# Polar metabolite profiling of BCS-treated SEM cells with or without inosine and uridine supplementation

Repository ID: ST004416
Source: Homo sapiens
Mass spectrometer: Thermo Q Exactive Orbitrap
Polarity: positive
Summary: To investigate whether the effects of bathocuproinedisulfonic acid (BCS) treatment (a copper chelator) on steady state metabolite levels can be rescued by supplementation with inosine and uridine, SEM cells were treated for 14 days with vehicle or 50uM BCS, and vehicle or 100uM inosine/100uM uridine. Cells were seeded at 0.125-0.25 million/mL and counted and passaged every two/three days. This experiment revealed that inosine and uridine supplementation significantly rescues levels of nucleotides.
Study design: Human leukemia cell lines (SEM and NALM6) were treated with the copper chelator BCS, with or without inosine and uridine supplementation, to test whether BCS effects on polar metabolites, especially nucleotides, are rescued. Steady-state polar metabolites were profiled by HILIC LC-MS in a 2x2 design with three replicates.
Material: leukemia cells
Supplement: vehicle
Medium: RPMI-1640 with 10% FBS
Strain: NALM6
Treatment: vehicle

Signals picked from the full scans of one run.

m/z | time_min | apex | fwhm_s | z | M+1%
178.159 | 4.10 | 1.6e5 | 74 | - | -
369.351 | 4.10 | 1.3e5 | 37 | - | -
128.034 | 4.10 | 1.0e5 | 26 | - | -
740.463 | 4.10 | 9.4e4 | 10 | - | -
90.219 | 4.10 | 6.3e4 | 6 | - | -
141.139 | 4.12 | 4.0e5 | 12 | - | -
205.071 | 4.12 | 1.8e5 | 26 | - | -
420.318 | 4.12 | 1.4e5 | 11 | - | -
253.117 | 4.12 | 1.2e5 | 15 | - | -
142.086 | 4.12 | 9.9e4 | 6 | - | -
843.946 | 4.12 | 8.0e4 | 10 | - | -
213.160 | 4.12 | 7.9e4 | 9 | - | -
269.211 | 4.12 | 7.1e4 | 18 | - | -
813.974 | 4.14 | 6.2e5 | 70 | - | -
125.071 | 4.14 | 4.1e5 | 21 | - | -
270.315 | 4.14 | 2.1e5 | 37 | - | -
414.059 | 4.14 | 1.9e5 | 21 | - | -
217.071 | 4.14 | 1.7e5 | 39 | - | -
781.459 | 4.14 | 1.3e5 | 15 | - | -
413.918 | 4.14 | 1.2e5 | 14 | - | -
213.098 | 4.14 | 1.1e5 | 23 | - | -
102.091 | 4.14 | 8.8e4 | 31 | - | -
201.087 | 4.16 | 3.6e5 | 33 | - | -
158.190 | 4.16 | 1.9e5 | 40 | - | -
737.435 | 4.16 | 1.6e5 | 24 | - | -
205.126 | 4.16 | 1.4e5 | 20 | - | -
280.162 | 4.16 | 1.2e5 | 36 | - | -
123.080 | 4.16 | 9.9e4 | 11 | - | -
433.329 | 4.16 | 9.4e4 | 7 | - | -
797.622 | 4.18 | 1.2e5 | 14 | - | -
561.331 | 4.18 | 1.1e5 | 21 | - | -
336.023 | 4.18 | 9.8e4 | 23 | - | -
183.076 | 4.18 | 7.0e4 | 14 | - | -
124.087 | 4.20 | 6.6e5 | 6 | - | -
413.952 | 4.20 | 2.0e5 | 39 | - | -
355.005 | 4.20 | 1.2e5 | 16 | - | -
132.106 | 4.20 | 1.2e5 | 9 | - | -
665.464 | 4.20 | 1.1e5 | 31 | - | -
240.069 | 4.20 | 8.8e4 | 6 | - | -
174.185 | 4.20 | 8.7e4 | 18 | - | -
717.561 | 4.20 | 7.3e4 | 13 | - | -
771.568 | 4.20 | 7.1e4 | 9 | - | -
294.154 | 4.21 | 4.1e5 | 84 | - | -
144.102 | 4.21 | 1.9e5 | 18 | - | -
717.437 | 4.21 | 9.8e4 | 6 | - | -
219.097 | 4.23 | 1.2e5 | 16 | - | -
188.128 | 4.23 | 9.0e4 | 32 | - | -
395.970 | 4.23 | 8.0e4 | 9 | - | -
247.088 | 4.25 | 1.1e5 | 31 | - | -
702.539 | 4.25 | 1.1e5 | 22 | - | -
152.034 | 4.25 | 8.2e4 | 32 | - | -
675.939 | 4.27 | 1.3e5 | 17 | - | -
72.050 | 4.27 | 9.1e4 | 8 | - | -
400.304 | 4.27 | 7.2e4 | 10 | - | -
186.095 | 4.27 | 7.0e4 | 8 | - | -
468.389 | 4.27 | 6.7e4 | 9 | - | -
736.574 | 4.27 | 5.6e4 | 10 | - | -
414.241 | 4.29 | 1.6e5 | 14 | - | -
168.066 | 4.29 | 9.2e4 | 17 | - | -
418.008 | 4.31 | 3.4e5 | 74 | - | -
84.508 | 4.31 | 2.0e5 | 18 | - | -
87.399 | 4.31 | 1.0e5 | 15 | - | -
653.927 | 4.31 | 7.4e4 | 10 | - | -
328.109 | 4.31 | 7.4e4 | 24 | - | -
71.939 | 4.33 | 1.8e5 | 9 | - | -
370.331 | 4.33 | 9.6e4 | 7 | - | -
72.050 | 4.33 | 8.2e4 | 12 | - | -
142.063 | 4.33 | 8.2e4 | 13 | - | -
305.268 | 4.33 | 8.1e4 | 13 | - | -
277.200 | 4.35 | 8.9e4 | 9 | - | -
782.974 | 4.35 | 8.8e4 | 8 | - | -
414.059 | 4.37 | 1.8e5 | 22 | - | -
164.143 | 4.37 | 1.6e5 | 74 | - | -
155.045 | 4.37 | 7.6e4 | 10 | - | -
354.248 | 4.37 | 6.8e4 | 9 | - | -
719.542 | 4.37 | 6.3e4 | 10 | - | -
380.964 | 4.39 | 2.8e5 | 61 | - | -
544.033 | 4.39 | 2.4e5 | 44 | 1 | 39
144.175 | 4.39 | 2.1e5 | 20 | - | -
404.308 | 4.39 | 8.4e4 | 16 | - | -
621.439 | 4.39 | 8.2e4 | 20 | - | -
203.062 | 4.39 | 7.8e4 | 12 | - | -
413.968 | 4.41 | 6.1e5 | 70 | - | -
430.001 | 4.41 | 5.6e5 | 35 | - | -
414.233 | 4.41 | 5.0e5 | 15 | - | -
414.050 | 4.41 | 2.8e5 | 71 | - | -
242.175 | 4.41 | 1.5e5 | 21 | - | -
413.023 | 4.41 | 1.3e5 | 25 | - | -
336.023 | 4.41 | 1.2e5 | 9 | - | -
781.459 | 4.41 | 1.0e5 | 12 | - | -
256.263 | 4.41 | 9.7e4 | 15 | - | -
371.314 | 4.41 | 9.6e4 | 32 | - | -
561.330 | 4.41 | 9.2e4 | 10 | - | -
103.751 | 4.41 | 7.3e4 | 28 | - | -
137.071 | 4.41 | 6.9e4 | 9 | - | -
76.076 | 4.41 | 6.5e4 | 14 | - | -
414.979 | 4.43 | 2.5e5 | 54 | - | -
103.039 | 4.43 | 1.5e5 | 44 | - | -
209.092 | 4.43 | 1.2e5 | 28 | - | -
414.781 | 4.43 | 1.1e5 | 9 | - | -
782.471 | 4.43 | 1.0e5 | 20 | - | -
421.258 | 4.43 | 9.9e4 | 25 | - | -
760.961 | 4.43 | 9.7e4 | 14 | - | -
213.123 | 4.43 | 9.6e4 | 25 | - | -
267.084 | 4.43 | 8.6e4 | 7 | - | -
309.126 | 4.43 | 8.5e4 | 8 | - | -
81.394 | 4.43 | 7.8e4 | 11 | - | -
798.634 | 4.43 | 6.6e4 | 9 | - | -
308.097 | 4.43 | 6.1e4 | 12 | - | -
413.787 | 4.45 | 4.7e5 | 9 | - | -
89.995 | 4.45 | 3.7e5 | 35 | - | -
103.500 | 4.45 | 3.3e5 | 76 | - | -
90.108 | 4.45 | 3.3e5 | 49 | - | -
142.050 | 4.45 | 3.3e5 | 21 | - | -
193.090 | 4.45 | 2.8e5 | 31 | - | -
132.096 | 4.45 | 1.7e5 | 18 | - | -
90.218 | 4.45 | 1.2e5 | 58 | - | -
673.410 | 4.45 | 1.2e5 | 20 | - | -
206.102 | 4.45 | 1.1e5 | 52 | - | -
836.612 | 4.45 | 1.1e5 | 10 | - | -
174.128 | 4.45 | 1.1e5 | 38 | - | -
314.146 | 4.45 | 1.0e5 | 28 | - | -
354.120 | 4.45 | 1.0e5 | 8 | - | -
537.192 | 4.45 | 9.9e4 | 17 | - | -
254.108 | 4.45 | 9.5e4 | 11 | - | -
792.591 | 4.45 | 8.1e4 | 5 | - | -
216.159 | 4.45 | 7.3e4 | 13 | - | -
180.175 | 4.45 | 6.8e4 | 7 | - | -
142.123 | 4.46 | 1.1e5 | 15 | - | -
310.310 | 4.46 | 9.9e4 | 8 | - | -
362.157 | 4.46 | 9.4e4 | 6 | - | -
85.028 | 4.46 | 7.8e4 | 16 | - | -
766.571 | 4.46 | 7.2e4 | 21 | - | -
90.219 | 4.46 | 6.3e4 | 16 | - | -
199.144 | 4.46 | 6.0e4 | 7 | - | -
111.055 | 4.48 | 1.2e5 | 47 | - | -
183.102 | 4.48 | 8.2e4 | 14 | - | -
251.047 | 4.48 | 7.8e4 | 23 | - | -
414.228 | 4.50 | 5.7e5 | 39 | - | -
266.088 | 4.50 | 2.3e5 | 24 | - | -
203.074 | 4.50 | 2.2e5 | 21 | - | -
144.065 | 4.50 | 2.1e5 | 40 | - | -
395.994 | 4.50 | 1.9e5 | 32 | - | -
415.236 | 4.50 | 8.8e4 | 13 | - | -
119.085 | 4.52 | 2.0e5 | 77 | - | -
86.060 | 4.52 | 8.6e4 | 15 | - | -
240.070 | 4.52 | 7.5e4 | 7 | - | -
396.979 | 4.54 | 3.1e5 | 41 | - | -
90.547 | 4.54 | 1.0e5 | 25 | - | -
315.174 | 4.54 | 1.0e5 | 31 | - | -
431.002 | 4.54 | 8.8e4 | 13 | - | -
748.577 | 4.54 | 8.2e4 | 14 | - | -
577.413 | 4.54 | 8.2e4 | 13 | - | -
395.970 | 4.54 | 8.2e4 | 6 | - | -
72.044 | 4.54 | 8.0e4 | 9 | - | -
228.232 | 4.54 | 7.4e4 | 5 | - | -
174.112 | 4.54 | 7.2e4 | 12 | - | -
132.097 | 4.58 | 1.7e5 | 36 | - | -
88.112 | 4.58 | 1.1e5 | 35 | - | -
214.090 | 4.58 | 1.0e5 | 13 | - | -
752.514 | 4.58 | 9.7e4 | 15 | - | -
258.080 | 4.58 | 8.8e4 | 10 | - | -
717.561 | 4.58 | 8.1e4 | 8 | - | -
115.075 | 4.58 | 7.9e4 | 11 | - | -
814.971 | 4.60 | 1.8e5 | 77 | - | -
150.104 | 4.60 | 1.2e5 | 13 | - | -
841.947 | 4.60 | 6.9e4 | 11 | - | -
246.170 | 4.60 | 6.8e4 | 9 | - | -
413.780 | 4.62 | 5.4e5 | 53 | 1 | 20
132.106 | 4.62 | 1.9e5 | 20 | - | -
350.985 | 4.62 | 1.8e5 | 63 | - | -
447.346 | 4.62 | 9.2e4 | 26 | - | -
681.482 | 4.62 | 8.0e4 | 17 | - | -
407.000 | 4.62 | 7.9e4 | 14 | - | -
89.997 | 4.64 | 9.6e5 | 11 | - | -
255.043 | 4.64 | 4.1e5 | 8 | - | -
125.090 | 4.64 | 2.2e5 | 21 | - | -
138.055 | 4.64 | 1.0e5 | 17 | - | -
414.222 | 4.66 | 4.2e5 | 13 | - | -
124.039 | 4.66 | 1.5e5 | 39 | - | -
438.060 | 4.66 | 1.2e5 | 9 | - | -
413.773 | 4.68 | 2.4e5 | 10 | - | -
134.106 | 4.68 | 1.8e5 | 28 | - | -
132.109 | 4.68 | 1.2e5 | 9 | - | -
141.066 | 4.69 | 2.8e5 | 16 | - | -
133.099 | 4.69 | 1.9e5 | 35 | - | -
174.076 | 4.69 | 1.7e5 | 40 | - | -
431.093 | 4.69 | 1.7e5 | 11 | - | -
180.146 | 4.69 | 1.2e5 | 38 | - | -
87.399 | 4.69 | 9.9e4 | 11 | - | -
415.097 | 4.71 | 5.3e5 | 16 | - | -
301.048 | 4.71 | 5.2e5 | 16 | - | -
535.092 | 4.71 | 4.3e5 | 28 | - | -
155.081 | 4.71 | 3.0e5 | 12 | - | -
287.087 | 4.71 | 2.3e5 | 23 | - | -
173.128 | 4.71 | 2.0e5 | 18 | - | -
398.976 | 4.71 | 1.5e5 | 8 | - | -
260.076 | 4.71 | 1.5e5 | 47 | - | -
215.066 | 4.71 | 1.5e5 | 21 | - | -
275.076 | 4.71 | 1.2e5 | 16 | - | -
271.038 | 4.71 | 1.2e5 | 20 | - | -
72.050 | 4.71 | 1.1e5 | 83 | - | -
298.096 | 4.71 | 1.1e5 | 33 | - | -
144.982 | 4.73 | 7.5e5 | 86 | - | -
231.097 | 4.73 | 3.4e5 | 28 | - | -
576.410 | 4.73 | 3.0e5 | 169 | - | -
91.107 | 4.73 | 2.6e5 | 14 | - | -
71.939 | 4.73 | 2.4e5 | 21 | - | -
108.044 | 4.73 | 1.8e5 | 32 | - | -
830.905 | 4.73 | 1.1e5 | 16 | - | -
756.551 | 4.73 | 1.1e5 | 7 | - | -
526.022 | 4.73 | 1.1e5 | 9 | - | -
188.092 | 4.73 | 1.1e5 | 8 | - | -
322.295 | 4.73 | 8.8e4 | 29 | - | -
242.065 | 4.73 | 8.8e4 | 10 | - | -
777.506 | 4.73 | 8.0e4 | 7 | - | -
162.076 | 4.75 | 7.0e5 | 15 | - | -
219.097 | 4.75 | 4.2e5 | 66 | - | -
146.980 | 4.75 | 3.1e5 | 24 | - | -
488.358 | 4.75 | 2.9e5 | 137 | - | -
228.098 | 4.75 | 2.6e5 | 9 | - | -
138.122 | 4.75 | 1.6e5 | 26 | - | -
172.141 | 4.75 | 1.5e5 | 122 | - | -
294.116 | 4.75 | 1.4e5 | 35 | - | -
533.387 | 4.75 | 1.4e5 | 13 | - | -
403.119 | 4.75 | 1.2e5 | 38 | - | -
163.112 | 4.75 | 1.0e5 | 13 | - | -
381.170 | 4.75 | 9.8e4 | 13 | - | -
129.066 | 4.75 | 8.0e4 | 12 | - | -
289.072 | 4.77 | 2.4e5 | 25 | - | -
745.592 | 4.77 | 2.4e5 | 36 | - | -
724.526 | 4.77 | 2.2e5 | 22 | - | -
783.571 | 4.77 | 1.9e5 | 24 | - | -
132.061 | 4.77 | 1.9e5 | 14 | - | -
420.319 | 4.77 | 1.5e5 | 80 | - | -
139.076 | 4.77 | 1.4e5 | 17 | - | -
141.123 | 4.77 | 1.1e5 | 14 | - | -
445.177 | 4.77 | 1.0e5 | 9 | - | -
179.064 | 4.77 | 8.6e4 | 12 | - | -
118.053 | 4.79 | 3.3e5 | 15 | - | -
118.121 | 4.79 | 2.8e5 | 8 | - | -
786.005 | 4.79 | 2.6e5 | 16 | 2 | 59
741.979 | 4.79 | 2.5e5 | 17 | - | -
772.582 | 4.79 | 2.4e5 | 35 | - | -
394.352 | 4.79 | 2.3e5 | 173 | - | -
118.092 | 4.79 | 2.3e5 | 20 | - | -
675.438 | 4.79 | 2.1e5 | 16 | - | -
716.557 | 4.79 | 2.0e5 | 24 | - | -
194.085 | 4.79 | 1.7e5 | 8 | - | -
132.062 | 4.79 | 1.7e5 | 10 | - | -
206.066 | 4.79 | 1.6e5 | 41 | - | -
852.044 | 4.79 | 1.6e5 | 16 | - | -
567.062 | 4.79 | 1.5e5 | 7 | - | -
407.000 | 4.79 | 1.4e5 | 17 | - | -
203.062 | 4.79 | 1.3e5 | 10 | - | -
750.540 | 4.79 | 1.2e5 | 12 | - | -
874.567 | 4.79 | 1.1e5 | 8 | - | -
736.575 | 4.79 | 1.0e5 | 8 | - | -
752.513 | 4.79 | 9.9e4 | 8 | - | -
227.139 | 4.79 | 8.6e4 | 6 | - | -
814.630 | 4.81 | 2.3e5 | 40 | - | -
697.953 | 4.81 | 2.2e5 | 17 | - | -
459.070 | 4.81 | 1.6e5 | 22 | - | -
830.033 | 4.81 | 1.5e5 | 18 | - | -
371.315 | 4.81 | 1.2e5 | 99 | - | -
86.060 | 4.81 | 1.2e5 | 7 | - | -
115.075 | 4.81 | 1.0e5 | 15 | - | -
190.107 | 4.81 | 9.9e4 | 14 | - | -
176.139 | 4.81 | 9.1e4 | 10 | - | -
283.038 | 4.83 | 4.0e5 | 26 | - | -
720.588 | 4.83 | 3.3e5 | 55 | - | -
560.046 | 4.83 | 3.2e5 | 10 | - | -
774.634 | 4.83 | 2.4e5 | 38 | - | -
773.586 | 4.83 | 2.0e5 | 36 | - | -
548.504 | 4.83 | 1.5e5 | 14 | - | -
631.412 | 4.83 | 1.3e5 | 9 | - | -
745.556 | 4.83 | 1.3e5 | 29 | - | -
398.010 | 4.83 | 1.2e5 | 42 | - | -
533.101 | 4.83 | 1.2e5 | 12 | - | -
798.633 | 4.83 | 8.5e4 | 8 | - | -
763.490 | 4.85 | 3.7e5 | 16 | 2 | 81
474.009 | 4.85 | 3.7e5 | 21 | - | -
790.557 | 4.85 | 2.1e5 | 17 | 1 | 51
808.018 | 4.85 | 1.8e5 | 16 | - | -
87.399 | 4.85 | 1.7e5 | 52 | - | -
675.939 | 4.85 | 1.7e5 | 24 | - | -
814.686 | 4.85 | 1.3e5 | 14 | - | -
190.071 | 4.85 | 1.3e5 | 53 | - | -
725.530 | 4.85 | 1.2e5 | 10 | - | -
81.394 | 4.85 | 1.1e5 | 56 | - | -
506.257 | 4.85 | 1.0e5 | 9 | - | -
217.118 | 4.85 | 1.0e5 | 24 | - | -
704.577 | 4.87 | 5.0e5 | 28 | - | -
741.478 | 4.87 | 3.2e5 | 20 | 1 | 37
663.453 | 4.87 | 3.0e5 | 67 | - | -
719.465 | 4.87 | 2.5e5 | 20 | 2 | 78
718.537 | 4.87 | 2.0e5 | 31 | 1 | 52
376.259 | 4.87 | 1.9e5 | 24 | - | -
707.539 | 4.87 | 1.5e5 | 47 | - | -
162.112 | 4.87 | 1.2e5 | 13 | - | -
502.243 | 4.87 | 1.1e5 | 7 | - | -
692.557 | 4.87 | 8.9e4 | 10 | - | -
810.599 | 4.89 | 5.1e5 | 43 | - | -
470.068 | 4.89 | 4.4e5 | 12 | - | -
112.050 | 4.89 | 3.5e5 | 15 | - | -
84.509 | 4.89 | 3.5e5 | 55 | - | -
796.619 | 4.89 | 2.3e5 | 39 | 1 | 54
653.425 | 4.89 | 1.7e5 | 20 | - | -
227.102 | 4.89 | 1.6e5 | 39 | - | -
673.410 | 4.89 | 1.4e5 | 24 | - | -
851.542 | 4.89 | 1.4e5 | 10 | - | -
556.105 | 4.89 | 1.4e5 | 15 | - | -
815.633 | 4.89 | 1.3e5 | 21 | - | -
717.560 | 4.89 | 1.2e5 | 15 | - | -
868.509 | 4.89 | 1.1e5 | 17 | - | -
347.097 | 4.89 | 1.1e5 | 31 | - | -
368.425 | 4.89 | 1.1e5 | 10 | - | -
87.511 | 4.89 | 9.2e4 | 16 | - | -
393.285 | 4.91 | 3.5e5 | 20 | - | -
697.451 | 4.91 | 3.1e5 | 15 | - | -
309.227 | 4.91 | 3.1e5 | 179 | - | -
532.384 | 4.91 | 3.0e5 | 175 | - | -
680.478 | 4.91 | 2.5e5 | 66 | 1 | 53
829.531 | 4.91 | 2.4e5 | 15 | 1 | 61
730.537 | 4.91 | 2.4e5 | 20 | - | -
738.949 | 4.91 | 2.3e5 | 24 | - | -
270.315 | 4.91 | 2.3e5 | 51 | - | -
131.081 | 4.91 | 1.8e5 | 40 | - | -
283.078 | 4.91 | 1.8e5 | 93 | - | -
158.045 | 4.91 | 1.8e5 | 22 | - | -
172.067 | 4.91 | 1.7e5 | 21 | - | -
766.534 | 4.91 | 1.7e5 | 22 | - | -
84.620 | 4.91 | 1.7e5 | 51 | - | -
753.559 | 4.91 | 1.6e5 | 30 | - | -
696.435 | 4.91 | 1.4e5 | 23 | - | -
748.577 | 4.91 | 1.4e5 | 14 | - | -
87.623 | 4.91 | 1.3e5 | 58 | - | -
247.088 | 4.91 | 1.3e5 | 44 | - | -
834.599 | 4.91 | 1.3e5 | 48 | - | -
380.167 | 4.92 | 3.6e5 | 82 | - | -
785.504 | 4.92 | 3.0e5 | 16 | - | -
760.461 | 4.92 | 2.6e5 | 17 | - | -
351.010 | 4.92 | 2.4e5 | 33 | - | -
782.472 | 4.92 | 2.2e5 | 20 | 2 | 50
705.583 | 4.92 | 1.8e5 | 29 | - | -
216.087 | 4.92 | 1.4e5 | 73 | - | -
150.112 | 4.92 | 1.4e5 | 42 | - | -
377.232 | 4.92 | 1.2e5 | 27 | - | -
461.207 | 4.92 | 1.2e5 | 69 | - | -
498.310 | 4.92 | 1.1e5 | 7 | - | -
818.928 | 4.92 | 1.1e5 | 25 | - | -
716.434 | 4.94 | 5.0e5 | 15 | 2 | 63
694.420 | 4.94 | 5.0e5 | 17 | 2 | 72
123.092 | 4.94 | 3.6e5 | 15 | - | -
149.060 | 4.94 | 1.4e5 | 40 | - | -
702.539 | 4.94 | 1.1e5 | 16 | - | -
771.606 | 4.94 | 1.1e5 | 44 | - | -
128.107 | 4.94 | 1.0e5 | 9 | - | -
364.989 | 4.96 | 6.5e5 | 33 | 1 | 16
738.447 | 4.96 | 3.9e5 | 15 | - | -
735.571 | 4.96 | 3.8e5 | 44 | - | -
584.858 | 4.96 | 2.5e5 | 12 | - | -
164.092 | 4.96 | 2.4e5 | 22 | - | -
824.484 | 4.96 | 2.0e5 | 25 | - | -
421.258 | 4.96 | 1.9e5 | 18 | - | -
652.411 | 4.96 | 1.8e5 | 23 | - | -
443.272 | 4.96 | 1.6e5 | 13 | - | -
809.586 | 4.96 | 1.6e5 | 36 | - | -
190.107 | 4.96 | 1.3e5 | 17 | - | -
314.146 | 4.96 | 1.3e5 | 84 | - | -
370.279 | 4.96 | 1.1e5 | 38 | - | -
836.612 | 4.96 | 1.1e5 | 10 | - | -
650.395 | 4.98 | 5.5e5 | 23 | 2 | 73
140.044 | 4.98 | 4.9e5 | 23 | - | -
606.871 | 4.98 | 3.5e5 | 15 | - | -
172.060 | 4.98 | 3.2e5 | 59 | - | -
114.066 | 4.98 | 2.9e5 | 31 | - | -
763.596 | 4.98 | 2.6e5 | 44 | - | -
540.330 | 4.98 | 2.0e5 | 16 | - | -
367.005 | 4.98 | 1.8e5 | 32 | - | -
701.557 | 4.98 | 1.2e5 | 18 | - | -
215.131 | 4.98 | 1.2e5 | 8 | - | -
123.080 | 4.98 | 1.1e5 | 44 | - | -
251.047 | 4.98 | 1.0e5 | 23 | - | -
672.408 | 5.00 | 5.1e5 | 21 | 2 | 63
628.381 | 5.00 | 4.9e5 | 18 | 2 | 75
692.405 | 5.00 | 4.6e5 | 23 | 1 | 43
137.045 | 5.00 | 4.5e5 | 23 | - | -
736.431 | 5.00 | 3.8e5 | 17 | 1 | 36
168.011 | 5.00 | 3.1e5 | 40 | - | -
562.343 | 5.00 | 3.0e5 | 17 | 2 | 51
157.072 | 5.00 | 2.4e5 | 24 | - | -
520.333 | 5.00 | 2.3e5 | 29 | - | -
159.092 | 5.00 | 1.9e5 | 25 | - | -
760.960 | 5.00 | 1.9e5 | 25 | - | -
163.071 | 5.00 | 1.5e5 | 20 | - | -
130.061 | 5.00 | 1.5e5 | 60 | - | -
815.465 | 5.00 | 1.5e5 | 80 | - | -
804.486 | 5.00 | 1.4e5 | 10 | - | -
102.091 | 5.00 | 1.4e5 | 52 | - | -
